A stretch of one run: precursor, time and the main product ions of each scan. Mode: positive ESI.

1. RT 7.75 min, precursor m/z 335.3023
109.075 ... 6, 109.101 ... 5, 122.083 ... 8, 123.089 ... 6, 138.073 ... 8, 139.085 ... 14, 145.100 ... 7, 152.086 ... 6, 162.127 ... 7, 162.906 ... 5, 203.061 ... 7, 235.164 ... 5, 290.286 ... 5, 293.256 ... 10, 316.278 ... 5, 317.288 ... 14, 333.204 ... 7, 335.304 ... 100

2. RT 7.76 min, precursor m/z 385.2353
89.103 ... 9, 130.052 ... 6, 130.084 ... 15, 149.137 ... 7, 176.963 ... 9, 188.009 ... 8, 198.974 ... 7, 209.112 ... 7, 219.023 ... 9, 226.216 ... 7, 278.028 ... 11, 313.297 ... 6, 322.263 ... 7, 339.352 ... 7, 340.774 ... 9, 368.375 ... 7, 369.310 ... 6, 385.231 ... 100

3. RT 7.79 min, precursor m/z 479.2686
80.937 ... 6, 142.010 ... 7, 154.986 ... 5, 163.101 ... 6, 175.953 ... 8, 241.014 ... 9, 306.328 ... 10, 308.287 ... 10, 419.350 ... 6, 424.332 ... 5, 429.267 ... 6, 476.250 ... 7, 477.488 ... 5, 479.267 ... 100

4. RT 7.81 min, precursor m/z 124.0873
83.060 ... 10, 124.085 ... 100

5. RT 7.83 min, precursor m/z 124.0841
115.961 ... 4, 116.972 ... 8, 124.087 ... 100

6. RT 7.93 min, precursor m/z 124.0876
116.970 ... 3, 124.086 ... 100

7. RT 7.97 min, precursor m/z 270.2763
98.101 ... 6, 178.955 ... 5, 206.203 ... 5, 226.247 ... 6, 252.276 ... 12, 253.277 ... 12, 270.276 ... 100

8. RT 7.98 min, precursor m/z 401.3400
81.072 ... 4, 107.086 ... 6, 107.966 ... 5, 121.102 ... 4, 135.118 ... 9, 184.075 ... 10, 184.889 ... 6, 208.122 ... 7, 209.076 ... 5, 247.168 ... 5, 257.202 ... 5, 259.207 ... 5, 303.287 ... 5, 311.282 ... 6, 383.401 ... 4, 399.245 ... 7, 399.303 ... 6, 401.339 ... 100

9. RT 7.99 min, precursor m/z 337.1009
81.072 ... 6, 97.106 ... 4, 117.088 ... 5, 123.061 ... 4, 149.105 ... 4, 165.873 ... 4, 167.101 ... 6, 184.052 ... 6, 212.092 ... 4, 224.882 ... 4, 259.846 ... 6, 276.269 ... 4, 295.104 ... 5, 317.298 ... 11, 318.289 ... 7, 335.200 ... 4, 335.304 ... 30, 337.102 ... 100

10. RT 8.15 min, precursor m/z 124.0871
122.054 ... 3, 124.086 ... 100

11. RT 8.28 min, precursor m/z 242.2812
84.058 ... 11, 99.118 ... 7, 116.971 ... 9, 117.984 ... 5, 123.045 ... 9, 135.044 ... 6, 184.883 ... 10, 230.865 ... 6, 242.282 ... 100

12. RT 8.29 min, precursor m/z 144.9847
118.965 ... 6, 121.966 ... 100, 123.970 ... 14, 131.957 ... 5

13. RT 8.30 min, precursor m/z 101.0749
97.513 ... 11, 98.011 ... 6, 101.072 ... 100

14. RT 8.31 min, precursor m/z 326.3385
90.979 ... 11, 107.964 ... 8, 155.091 ... 9, 158.967 ... 6, 227.085 ... 7, 233.896 ... 9, 238.866 ... 6, 238.915 ... 6, 249.251 ... 6, 261.895 ... 7, 263.898 ... 9, 268.269 ... 9, 279.907 ... 9, 281.115 ... 6, 284.294 ... 17, 285.287 ... 8, 324.297 ... 6, 326.338 ... 100

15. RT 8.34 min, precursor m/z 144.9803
117.979 ... 4, 121.966 ... 100, 122.965 ... 5, 123.961 ... 5, 131.961 ... 11, 134.982 ... 4, 144.983 ... 19

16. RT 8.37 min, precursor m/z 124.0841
83.063 ... 2, 97.076 ... 2, 124.087 ... 100

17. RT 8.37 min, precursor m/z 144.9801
103.957 ... 5, 117.967 ... 9, 121.965 ... 100, 122.967 ... 4, 131.963 ... 18, 144.983 ... 33

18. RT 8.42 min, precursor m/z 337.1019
80.949 ... 4, 83.088 ... 5, 111.080 ... 5, 111.115 ... 6, 124.079 ... 7, 135.119 ... 7, 149.108 ... 5, 185.046 ... 5, 268.258 ... 5, 306.902 ... 6, 320.306 ... 4, 335.305 ... 11, 337.101 ... 100

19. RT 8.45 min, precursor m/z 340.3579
80.948 ... 6, 82.936 ... 4, 88.077 ... 9, 109.104 ... 5, 121.100 ... 5, 156.097 ... 5, 171.997 ... 4, 184.071 ... 5, 184.879 ... 9, 202.057 ... 4, 211.096 ... 4, 231.142 ... 4, 270.972 ... 4, 281.039 ... 4, 322.317 ... 4, 338.100 ... 14, 338.196 ... 4, 340.353 ... 100

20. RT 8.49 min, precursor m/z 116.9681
74.943 ... 27, 92.947 ... 74, 94.945 ... 64, 98.060 ... 36, 116.970 ... 100

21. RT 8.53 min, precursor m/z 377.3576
139.082 ... 11, 203.020 ... 3, 238.944 ... 3, 242.860 ... 5, 296.900 ... 4, 347.079 ... 3, 348.323 ... 3, 351.436 ... 6, 357.252 ... 6, 359.333 ... 3, 362.290 ... 4, 374.830 ... 6, 375.240 ... 8, 377.353 ... 100

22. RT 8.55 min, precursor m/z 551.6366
140.069 ... 16, 158.962 ... 15, 184.885 ... 21, 186.126 ... 15, 216.101 ... 17, 264.305 ... 15, 271.254 ... 17, 282.284 ... 18, 289.055 ... 14, 296.251 ... 13, 298.345 ... 38, 346.782 ... 14, 371.935 ... 17, 431.288 ... 16, 446.715 ... 15, 484.755 ... 13, 533.459 ... 17, 551.633 ... 100

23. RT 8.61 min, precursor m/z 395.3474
90.979 ... 13, 96.085 ... 12, 147.120 ... 8, 157.094 ... 5, 158.960 ... 15, 159.115 ... 7, 163.149 ... 6, 184.894 ... 15, 193.199 ... 5, 204.981 ... 6, 226.955 ... 5, 256.158 ... 9, 262.920 ... 8, 281.116 ... 9, 327.153 ... 10, 393.252 ... 6, 393.306 ... 9, 395.345 ... 100

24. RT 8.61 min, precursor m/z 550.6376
90.978 ... 25, 184.890 ... 24, 207.028 ... 30, 243.938 ... 27, 279.288 ... 30, 288.847 ... 23, 289.189 ... 25, 297.258 ... 24, 297.327 ... 23, 298.347 ... 100, 432.285 ... 28, 438.181 ... 30, 529.567 ... 29, 530.533 ... 23, 530.846 ... 27, 534.499 ... 34, 547.356 ... 30, 548.466 ... 50

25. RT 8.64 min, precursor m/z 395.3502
90.978 ... 71, 95.093 ... 54, 99.116 ... 52, 121.100 ... 35, 158.961 ... 100, 163.146 ... 68, 169.041 ... 43, 175.139 ... 37, 182.912 ... 51, 184.872 ... 40, 184.890 ... 74, 221.099 ... 38, 226.949 ... 85, 296.328 ... 42, 311.169 ... 42, 372.188 ... 38, 372.749 ... 42, 393.300 ... 46

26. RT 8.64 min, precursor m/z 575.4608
131.071 ... 6, 140.079 ... 8, 149.135 ... 8, 183.175 ... 8, 184.882 ... 7, 218.979 ... 6, 232.065 ... 7, 266.149 ... 7, 295.227 ... 18, 321.242 ... 7, 342.710 ... 7, 375.804 ... 7, 486.024 ... 7, 487.321 ... 8, 571.729 ... 8, 573.429 ... 7, 573.490 ... 11, 575.467 ... 100

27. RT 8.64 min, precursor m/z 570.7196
117.091 ... 8, 120.965 ... 9, 147.042 ... 10, 148.110 ... 8, 171.108 ... 11, 195.120 ... 8, 212.916 ... 8, 226.949 ... 15, 283.274 ... 12, 414.778 ... 9, 427.333 ... 10, 444.373 ... 9, 462.780 ... 9, 534.495 ... 10, 553.541 ... 10, 567.856 ... 12, 568.565 ... 18, 570.725 ... 100

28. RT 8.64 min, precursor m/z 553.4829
83.091 ... 10, 125.096 ... 7, 125.129 ... 8, 183.136 ... 7, 185.155 ... 10, 245.219 ... 11, 255.227 ... 9, 263.226 ... 11, 264.259 ... 11, 282.268 ... 10, 298.337 ... 15, 340.247 ... 6, 368.793 ... 6, 474.264 ... 6, 550.450 ... 7, 550.627 ... 100, 551.559 ... 7, 551.632 ... 66

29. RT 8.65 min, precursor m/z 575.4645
81.075 ... 9, 158.962 ... 8, 226.948 ... 9, 228.098 ... 9, 242.063 ... 8, 242.827 ... 8, 282.277 ... 12, 295.223 ... 16, 296.223 ... 13, 297.229 ... 8, 486.435 ... 10, 504.437 ... 13, 505.442 ... 7, 572.051 ... 8, 572.530 ... 8, 573.480 ... 16, 573.534 ... 8, 575.467 ... 100

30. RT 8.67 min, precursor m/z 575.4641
92.078 ... 6, 152.013 ... 5, 200.951 ... 6, 256.959 ... 5, 318.751 ... 5, 321.238 ... 10, 336.915 ... 5, 346.793 ... 6, 375.293 ... 5, 382.159 ... 4, 500.309 ... 5, 504.434 ... 13, 505.448 ... 12, 531.323 ... 4, 532.991 ... 5, 573.349 ... 6, 573.507 ... 7, 575.464 ... 100

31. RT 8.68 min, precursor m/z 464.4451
121.101 ... 5, 155.000 ... 8, 158.963 ... 21, 200.201 ... 12, 236.235 ... 8, 240.058 ... 7, 252.261 ... 18, 253.268 ... 10, 264.201 ... 5, 264.269 ... 100, 265.127 ... 7, 265.271 ... 33, 282.281 ... 21, 283.272 ... 8, 324.182 ... 6, 434.427 ... 5, 446.440 ... 6, 464.451 ... 50

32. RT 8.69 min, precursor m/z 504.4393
134.995 ... 46, 139.107 ... 53, 184.881 ... 46, 208.911 ... 53, 212.980 ... 46, 242.859 ... 98, 246.014 ... 44, 252.863 ... 42, 280.263 ... 53, 298.974 ... 53, 307.165 ... 60, 310.827 ... 46, 320.798 ... 44, 323.149 ... 49, 359.801 ... 46, 363.184 ... 49, 388.871 ... 100, 438.095 ... 51

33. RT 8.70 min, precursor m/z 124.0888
83.063 ... 4, 84.049 ... 1, 116.968 ... 3, 124.087 ... 100

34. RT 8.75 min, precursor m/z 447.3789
80.949 ... 14, 145.049 ... 7, 158.969 ... 8, 179.114 ... 10, 213.161 ... 7, 222.107 ... 7, 226.951 ... 10, 233.151 ... 8, 239.147 ... 7, 285.241 ... 13, 289.278 ... 8, 313.230 ... 9, 346.119 ... 9, 381.259 ... 9, 387.251 ... 9, 445.235 ... 43, 445.323 ... 9, 447.382 ... 100

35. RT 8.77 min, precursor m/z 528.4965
184.882 ... 10, 190.902 ... 31, 190.939 ... 7, 208.901 ... 10, 226.948 ... 20, 238.249 ... 10, 256.260 ... 13, 266.285 ... 13, 321.866 ... 7, 385.205 ... 8, 492.474 ... 13, 510.441 ... 11, 510.493 ... 65, 511.492 ... 25, 512.512 ... 7, 513.714 ... 7, 525.335 ... 8, 528.503 ... 100

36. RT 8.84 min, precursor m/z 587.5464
184.071 ... 2, 184.887 ... 2, 264.264 ... 2, 275.277 ... 2, 299.139 ... 3, 301.152 ... 3, 316.879 ... 2, 352.803 ... 3, 378.981 ... 2, 438.294 ... 2, 476.142 ... 2, 504.280 ... 2, 542.389 ... 2, 566.483 ... 2, 566.548 ... 3, 578.123 ... 2, 585.495 ... 2, 587.548 ... 100

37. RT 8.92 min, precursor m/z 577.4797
113.134 ... 5, 177.151 ... 5, 236.236 ... 19, 264.268 ... 11, 279.261 ... 4, 281.291 ... 4, 282.280 ... 5, 295.222 ... 10, 323.258 ... 15, 324.298 ... 8, 371.170 ... 5, 482.754 ... 5, 544.503 ... 5, 574.160 ... 5, 575.417 ... 5, 575.474 ... 7, 575.511 ... 10, 577.475 ... 100

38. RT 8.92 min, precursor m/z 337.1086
141.127 ... 39, 149.132 ... 77, 169.030 ... 61, 180.071 ... 29, 236.136 ... 39, 270.073 ... 33, 317.289 ... 100, 335.264 ... 36

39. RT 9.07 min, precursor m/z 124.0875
74.938 ... 1, 84.058 ... 1, 121.966 ... 1, 124.087 ... 100

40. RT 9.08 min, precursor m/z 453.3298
90.967 ... 6, 121.104 ... 7, 148.993 ... 10, 158.967 ... 9, 187.011 ... 7, 187.036 ... 54, 206.035 ... 6, 216.931 ... 8, 226.945 ... 6, 267.115 ... 6, 284.806 ... 11, 312.148 ... 7, 337.852 ... 6, 411.123 ... 6, 428.241 ... 7, 450.364 ... 8, 451.036 ... 9, 453.331 ... 100

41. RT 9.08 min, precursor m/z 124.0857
83.059 ... 2, 107.061 ... 1, 124.086 ... 100

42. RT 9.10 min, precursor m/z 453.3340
80.939 ... 10, 90.977 ... 11, 144.934 ... 7, 167.126 ... 10, 184.893 ... 15, 185.135 ... 7, 187.035 ... 53, 188.038 ... 13, 208.878 ... 8, 216.918 ... 13, 218.929 ... 9, 252.811 ... 7, 284.815 ... 16, 320.864 ... 9, 355.441 ... 7, 367.275 ... 9, 437.414 ... 18, 453.329 ... 100

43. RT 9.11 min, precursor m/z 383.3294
90.977 ... 61, 97.066 ... 100, 97.106 ... 59, 121.102 ... 66, 123.089 ... 45, 123.114 ... 45, 177.125 ... 46, 189.123 ... 95, 191.138 ... 48, 202.047 ... 50, 204.141 ... 77, 213.102 ... 46, 216.911 ... 61, 217.191 ... 48, 288.276 ... 61, 299.266 ... 71, 338.340 ... 57, 365.322 ... 48

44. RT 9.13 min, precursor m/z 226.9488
80.951 ... 9, 90.977 ... 100, 109.102 ... 8, 116.970 ... 7, 117.977 ... 8, 142.087 ... 8, 158.964 ... 75, 159.965 ... 7, 161.971 ... 14, 179.979 ... 15, 184.981 ... 8

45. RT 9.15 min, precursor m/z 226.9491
90.978 ... 100, 108.990 ... 6, 117.977 ... 6, 119.062 ... 5, 128.050 ... 5, 129.969 ... 5, 141.980 ... 5, 157.970 ... 6, 158.964 ... 11, 163.960 ... 9, 182.884 ... 6, 184.990 ... 9, 188.107 ... 9, 203.003 ... 7

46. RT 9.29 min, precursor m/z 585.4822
80.954 ... 4, 190.887 ... 3, 226.955 ... 3, 244.904 ... 3, 249.858 ... 3, 299.139 ... 4, 303.226 ... 3, 311.912 ... 3, 317.888 ... 3, 330.156 ... 5, 333.265 ... 3, 352.904 ... 4, 461.042 ... 3, 565.535 ... 3, 569.514 ... 3, 582.376 ... 7, 583.365 ... 5, 585.484 ... 100

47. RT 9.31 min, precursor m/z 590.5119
90.980 ... 15, 158.963 ... 9, 216.920 ... 7, 226.949 ... 8, 252.878 ... 14, 286.891 ... 8, 299.155 ... 11, 302.823 ... 9, 333.273 ... 13, 339.907 ... 8, 352.807 ... 12, 352.905 ... 12, 587.505 ... 39, 587.552 ... 100, 588.403 ... 11, 588.498 ... 47, 588.551 ... 36, 590.516 ... 65

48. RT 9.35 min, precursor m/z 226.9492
90.978 ... 100, 108.986 ... 6, 117.980 ... 14, 120.978 ... 4, 124.084 ... 5, 135.051 ... 6, 140.994 ... 4, 145.956 ... 3, 158.961 ... 35, 159.009 ... 3, 161.973 ... 8, 190.059 ... 4, 199.091 ... 3, 226.950 ... 4

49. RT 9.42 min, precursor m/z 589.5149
123.119 ... 9, 177.159 ... 6, 200.949 ... 8, 264.269 ... 17, 265.246 ... 10, 311.293 ... 29, 312.296 ... 14, 344.214 ... 6, 346.251 ... 8, 352.806 ... 11, 401.438 ... 6, 464.227 ... 6, 470.355 ... 6, 569.017 ... 6, 570.542 ... 8, 587.502 ... 69, 587.555 ... 73, 589.521 ... 100

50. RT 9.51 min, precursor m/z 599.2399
111.116 ... 35, 144.917 ... 40, 146.912 ... 61, 149.923 ... 37, 162.904 ... 100, 219.206 ... 44, 229.146 ... 39, 232.906 ... 92, 233.914 ... 50, 321.243 ... 74, 415.248 ... 52, 478.194 ... 39, 486.352 ... 47, 529.448 ... 37, 532.250 ... 39, 556.333 ... 44, 597.306 ... 40, 599.236 ... 58

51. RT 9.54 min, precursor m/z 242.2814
80.973 ... 6, 85.101 ... 6, 90.980 ... 5, 106.938 ... 4, 106.963 ... 9, 120.055 ... 4, 162.068 ... 4, 170.842 ... 7, 184.085 ... 4, 242.282 ... 100

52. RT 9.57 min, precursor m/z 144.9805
121.966 ... 100, 123.964 ... 11, 144.981 ... 23

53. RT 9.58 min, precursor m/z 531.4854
90.978 ... 6, 107.968 ... 2, 148.936 ... 2, 158.963 ... 9, 182.058 ... 2, 220.038 ... 2, 222.072 ... 2, 226.951 ... 24, 229.087 ... 2, 258.882 ... 2, 309.115 ... 2, 430.046 ... 2, 446.234 ... 3, 492.987 ... 2, 525.673 ... 2, 528.706 ... 2, 529.312 ... 2, 531.485 ... 100

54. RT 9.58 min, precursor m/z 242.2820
85.105 ... 14, 107.967 ... 4, 127.145 ... 4, 184.888 ... 4, 242.281 ... 100

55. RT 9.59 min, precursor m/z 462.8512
80.939 ... 8, 90.979 ... 43, 132.988 ... 8, 158.962 ... 50, 177.089 ... 7, 226.949 ... 100, 252.879 ... 7, 305.166 ... 7, 326.872 ... 9, 326.952 ... 6, 352.799 ... 7, 360.360 ... 8, 392.969 ... 10, 404.245 ... 7, 415.258 ... 5, 416.151 ... 8, 460.291 ... 6, 460.484 ... 9

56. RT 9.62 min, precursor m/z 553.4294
107.087 ... 5, 145.097 ... 5, 158.960 ... 4, 193.104 ... 4, 216.927 ... 7, 273.177 ... 14, 282.281 ... 4, 298.342 ... 8, 299.351 ... 5, 325.210 ... 14, 402.149 ... 4, 460.369 ... 5, 522.616 ... 4, 532.507 ... 6, 550.628 ... 100, 551.563 ... 4, 551.630 ... 71, 553.423 ... 16

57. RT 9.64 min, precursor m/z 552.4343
110.106 ... 3, 121.100 ... 5, 145.098 ... 4, 151.073 ... 3, 158.971 ... 3, 226.947 ... 4, 237.113 ... 4, 242.845 ... 3, 265.187 ... 4, 266.283 ... 4, 298.343 ... 5, 299.274 ... 3, 299.355 ... 7, 460.368 ... 5, 461.362 ... 5, 538.514 ... 5, 550.495 ... 3, 550.630 ... 100

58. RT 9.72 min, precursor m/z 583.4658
137.131 ... 43, 184.890 ... 51, 214.049 ... 54, 227.169 ... 38, 245.222 ... 62, 282.268 ... 46, 298.310 ... 52, 306.262 ... 49, 313.168 ... 43, 316.321 ... 74, 331.263 ... 52, 435.269 ... 38, 515.421 ... 44, 551.611 ... 54, 553.975 ... 43, 566.484 ... 49, 566.547 ... 72, 583.474 ... 100

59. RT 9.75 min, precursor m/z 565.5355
81.073 ... 4, 95.090 ... 3, 105.070 ... 3, 158.958 ... 5, 171.010 ... 4, 252.267 ... 7, 264.269 ... 53, 265.271 ... 11, 282.280 ... 3, 309.278 ... 5, 528.502 ... 4, 546.534 ... 16, 547.514 ... 12, 549.538 ... 4, 562.508 ... 100, 563.362 ... 6, 563.424 ... 5, 563.516 ... 26

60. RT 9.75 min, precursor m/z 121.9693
121.072 ... 8, 121.928 ... 7, 121.967 ... 100, 122.095 ... 9

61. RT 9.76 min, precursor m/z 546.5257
124.091 ... 32, 252.266 ... 30, 264.264 ... 100, 265.270 ... 55, 272.969 ... 20, 284.290 ... 18, 296.342 ... 25, 298.349 ... 52, 327.037 ... 21, 352.406 ... 15, 410.316 ... 21, 502.129 ... 24, 528.521 ... 52, 529.515 ... 23, 535.393 ... 17, 543.206 ... 16, 543.546 ... 32, 546.528 ... 72

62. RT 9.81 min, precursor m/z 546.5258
140.068 ... 10, 148.939 ... 14, 172.980 ... 11, 226.951 ... 15, 250.248 ... 14, 257.188 ... 10, 262.252 ... 14, 264.266 ... 100, 265.273 ... 41, 282.274 ... 27, 298.339 ... 31, 308.950 ... 13, 352.807 ... 10, 481.195 ... 10, 499.309 ... 11, 528.521 ... 10, 544.501 ... 13, 544.552 ... 10

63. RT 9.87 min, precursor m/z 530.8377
79.057 ... 3, 90.980 ... 12, 133.983 ... 4, 158.965 ... 30, 160.970 ... 3, 173.059 ... 5, 178.912 ... 7, 186.887 ... 3, 195.068 ... 3, 217.081 ... 5, 226.949 ... 100, 256.955 ... 3, 294.938 ... 4, 306.203 ... 3, 317.878 ... 4, 362.941 ... 4, 396.924 ... 3, 529.247 ... 4

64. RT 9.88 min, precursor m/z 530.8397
90.979 ... 22, 132.001 ... 6, 132.987 ... 4, 158.961 ... 42, 170.963 ... 5, 188.934 ... 5, 213.980 ... 5, 226.906 ... 10, 226.949 ... 100, 227.952 ... 13, 249.009 ... 5, 288.162 ... 7, 380.065 ... 9, 437.918 ... 4, 465.322 ... 6, 466.210 ... 5, 516.508 ... 5, 527.365 ... 6

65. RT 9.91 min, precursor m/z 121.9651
121.966 ... 100, 122.097 ... 13

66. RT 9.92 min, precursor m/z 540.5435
200.949 ... 49, 256.263 ... 21, 257.270 ... 21, 264.266 ... 48, 266.283 ... 36, 284.292 ... 58, 300.297 ... 21, 304.979 ... 29, 332.333 ... 18, 336.940 ... 33, 339.964 ... 24, 511.196 ... 19, 520.506 ... 24, 522.519 ... 100, 523.531 ... 49, 537.283 ... 21, 538.485 ... 20, 538.575 ... 21

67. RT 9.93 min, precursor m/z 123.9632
83.061 ... 11, 84.057 ... 11, 85.077 ... 11, 114.135 ... 16, 114.971 ... 11, 123.964 ... 100

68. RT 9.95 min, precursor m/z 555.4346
216.922 ... 18, 226.947 ... 11, 264.268 ... 16, 265.275 ... 15, 273.181 ... 18, 278.283 ... 14, 283.277 ... 8, 299.205 ... 9, 322.965 ... 9, 327.226 ... 35, 328.223 ... 8, 534.521 ... 28, 535.528 ... 17, 536.527 ... 10, 551.644 ... 11, 552.632 ... 16, 553.342 ... 33, 555.439 ... 100

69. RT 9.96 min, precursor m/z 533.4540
90.978 ... 51, 128.954 ... 9, 158.966 ... 14, 163.077 ... 7, 226.951 ... 100, 263.930 ... 6, 278.288 ... 8, 282.275 ... 12, 337.678 ... 10, 362.920 ... 8, 367.143 ... 7, 466.915 ... 8, 502.713 ... 8, 530.359 ... 9, 530.456 ... 6, 531.322 ... 7, 531.387 ... 11, 533.458 ... 51

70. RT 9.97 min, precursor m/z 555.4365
211.097 ... 9, 216.919 ... 10, 226.954 ... 16, 264.269 ... 22, 267.278 ... 7, 273.178 ... 38, 274.187 ... 14, 278.287 ... 17, 283.026 ... 7, 299.195 ... 9, 327.222 ... 55, 328.227 ... 10, 534.515 ... 9, 535.522 ... 9, 535.550 ... 8, 552.635 ... 12, 553.849 ... 9, 555.437 ... 100

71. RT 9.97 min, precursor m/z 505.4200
101.071 ... 7, 158.962 ... 7, 253.878 ... 6, 298.864 ... 5, 300.995 ... 5, 305.246 ... 6, 371.154 ... 6, 445.367 ... 5, 458.845 ... 6, 459.432 ... 6, 503.281 ... 31, 503.326 ... 13, 503.527 ... 12, 505.418 ... 100

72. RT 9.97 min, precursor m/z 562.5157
120.982 ... 6, 158.967 ... 11, 226.951 ... 43, 294.924 ... 7, 299.118 ... 7, 306.244 ... 9, 468.068 ... 9, 487.272 ... 7, 498.267 ... 7, 553.423 ... 9, 559.378 ... 20, 559.414 ... 13, 559.470 ... 20, 559.518 ... 58, 560.396 ... 9, 560.472 ... 21, 560.517 ... 25, 562.509 ... 100

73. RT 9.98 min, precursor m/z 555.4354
90.976 ... 4, 109.914 ... 3, 158.964 ... 4, 216.921 ... 3, 226.949 ... 4, 264.266 ... 3, 273.178 ... 29, 274.185 ... 6, 278.282 ... 3, 299.184 ... 3, 299.347 ... 2, 327.226 ... 30, 328.228 ... 11, 352.897 ... 2, 552.629 ... 4, 553.338 ... 7, 553.842 ... 3, 555.436 ... 100

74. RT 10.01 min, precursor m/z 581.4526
96.075 ... 2, 96.126 ... 2, 144.936 ... 2, 166.915 ... 3, 254.002 ... 2, 270.274 ... 3, 275.037 ... 2, 282.274 ... 2, 284.271 ... 2, 299.195 ... 36, 300.196 ... 6, 325.952 ... 2, 327.224 ... 37, 327.265 ... 2, 328.228 ... 6, 559.370 ... 2, 579.383 ... 3, 581.451 ... 100

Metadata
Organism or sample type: Homo sapiens
Mass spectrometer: impact
Study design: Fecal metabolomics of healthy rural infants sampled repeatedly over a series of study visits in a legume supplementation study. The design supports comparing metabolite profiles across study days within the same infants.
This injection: clinical group: healthy; method: C18 reverse phase, ESI positive, Maxis Impact HD; material: feces; time: day 0; extract: ethanol-water (9:1)
Study: Malawi Legume Study
MassIVE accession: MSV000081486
